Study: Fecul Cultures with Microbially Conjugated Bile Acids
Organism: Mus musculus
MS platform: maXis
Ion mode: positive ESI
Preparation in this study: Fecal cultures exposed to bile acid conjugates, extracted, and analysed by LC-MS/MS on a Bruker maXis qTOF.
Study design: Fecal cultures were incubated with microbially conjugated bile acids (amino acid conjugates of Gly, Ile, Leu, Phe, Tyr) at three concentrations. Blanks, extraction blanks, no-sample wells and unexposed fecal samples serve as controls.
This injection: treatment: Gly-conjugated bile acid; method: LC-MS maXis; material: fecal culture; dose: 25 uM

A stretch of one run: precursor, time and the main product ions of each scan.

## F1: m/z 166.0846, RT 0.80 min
77.035 16
91.052 22
102.046 4
103.052 100
104.056 12
118.064 7
119.065 3
120.077 31

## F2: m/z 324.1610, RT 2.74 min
112.083 8
183.121 9
183.146 14
200.147 19
210.087 12
213.087 15
230.113 9
255.110 12
272.133 100
273.132 17

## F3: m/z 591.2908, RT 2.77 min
110.069 11
185.090 16
187.106 11
223.155 11
235.091 17
251.146 25
332.143 100
333.150 22
372.153 12
591.292 38

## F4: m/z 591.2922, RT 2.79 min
110.070 13
185.092 18
223.154 27
235.091 17
251.152 19
314.128 5
332.145 100
333.148 17
379.208 6
591.294 28

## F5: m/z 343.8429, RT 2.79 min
84.079 31
110.071 100
120.082 17
129.100 23
130.081 20
136.074 20
213.095 14
217.136 19
244.163 33
341.174 14

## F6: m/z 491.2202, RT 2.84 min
127.087 50
129.099 57
175.088 65
182.044 39
183.149 20
203.082 41
229.154 100
233.091 18
276.095 22
294.108 30

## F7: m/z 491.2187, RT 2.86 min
129.102 38
171.075 12
182.043 22
183.118 9
195.113 9
229.152 100
230.155 10
240.106 9
246.042 22
263.070 17

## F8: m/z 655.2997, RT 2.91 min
127.084 16
148.058 20
175.088 29
203.084 18
219.098 13
229.153 100
230.156 29
357.184 9
447.161 9
485.222 15

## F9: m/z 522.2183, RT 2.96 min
86.057 9
129.100 9
136.072 25
143.079 11
205.079 14
217.111 10
250.120 13
292.122 8
318.126 100
319.129 13

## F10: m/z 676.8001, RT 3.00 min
173.130 10
182.079 36
244.128 100
259.091 16
261.118 14
293.114 13
463.212 14
504.240 30
530.288 12
674.348 16

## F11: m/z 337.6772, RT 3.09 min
110.068 57
136.073 24
143.115 68
147.076 47
217.131 19
227.098 28
233.124 40
244.125 100
244.158 33
261.116 22

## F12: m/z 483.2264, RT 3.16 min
104.051 20
127.083 62
129.100 61
148.060 25
175.089 100
189.085 17
201.121 19
203.083 33
245.075 30
278.114 16

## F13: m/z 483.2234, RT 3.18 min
104.051 16
127.085 81
129.101 66
175.088 100
203.086 24
242.187 20
245.074 19
260.099 14
261.090 17
406.210 26

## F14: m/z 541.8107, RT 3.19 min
120.065 8
204.045 7
216.095 9
216.133 8
244.128 100
245.132 9
246.137 9
263.137 10
279.092 24
301.072 7

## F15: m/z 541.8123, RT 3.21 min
105.065 4
130.050 6
147.076 15
148.079 3
216.097 6
216.131 4
244.126 100
245.132 11
279.090 10
530.291 3

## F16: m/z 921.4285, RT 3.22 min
331.155 100
332.162 10
411.189 28
479.205 10
494.213 23
563.275 16
574.255 12
591.286 25
592.277 15
921.427 52

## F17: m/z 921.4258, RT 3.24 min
244.123 14
331.162 100
332.156 17
339.206 14
428.213 20
478.183 18
494.218 21
547.281 14
591.271 51
592.271 21

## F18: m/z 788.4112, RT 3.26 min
102.054 6
199.185 6
243.129 7
294.121 5
325.147 6
530.248 7
675.329 7
771.377 8
772.393 6
788.402 100

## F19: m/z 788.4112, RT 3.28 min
86.060 7
132.106 8
155.083 7
189.084 11
226.117 8
234.128 9
256.127 7
301.159 8
308.122 7
788.403 100

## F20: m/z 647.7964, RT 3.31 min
102.054 3
229.150 100
230.155 11
233.122 3
244.126 24
256.090 3
310.206 4
360.188 5
387.219 5
440.245 7

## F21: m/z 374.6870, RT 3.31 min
129.098 22
130.083 12
147.113 13
167.080 40
185.090 40
196.139 12
217.133 32
226.155 13
233.091 17
244.163 100

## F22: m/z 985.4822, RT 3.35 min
343.173 10
522.216 21
636.307 14
653.316 28
654.314 12
655.316 10
769.402 40
770.403 37
771.417 9
985.482 100

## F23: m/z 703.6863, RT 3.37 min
86.095 15
102.053 42
189.083 11
203.136 100
204.141 12
215.136 12
241.081 18
243.107 14
258.105 15
372.155 11

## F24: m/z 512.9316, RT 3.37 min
118.084 44
129.100 46
153.099 13
175.105 100
201.105 27
213.121 15
229.098 40
229.152 22
342.183 14
437.211 13

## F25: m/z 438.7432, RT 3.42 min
101.069 34
115.084 41
129.100 100
136.074 99
148.059 98
226.119 100
256.162 33
261.143 36
292.164 78
391.232 86

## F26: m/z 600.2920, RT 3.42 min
136.071 16
147.075 36
243.106 39
244.091 19
244.128 100
245.106 20
292.127 15
356.211 18
358.138 28
359.121 13

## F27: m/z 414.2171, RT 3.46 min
120.078 100
121.081 9
129.099 49
198.114 7
226.118 10
244.129 12
263.134 7
267.150 11
295.134 7
331.164 9

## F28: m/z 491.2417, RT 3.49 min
136.076 11
140.069 9
203.101 24
217.082 9
229.153 100
230.155 9
235.141 11
245.073 16
263.137 97
264.140 11

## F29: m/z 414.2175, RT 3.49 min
120.078 100
129.100 28
130.105 10
217.080 19
244.128 17
245.076 12
263.137 14
267.147 30
313.150 13
331.160 16

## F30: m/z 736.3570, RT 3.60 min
203.100 9
205.110 6
231.093 13
263.136 85
264.140 14
346.123 9
400.199 9
415.216 5
475.161 6
736.353 100
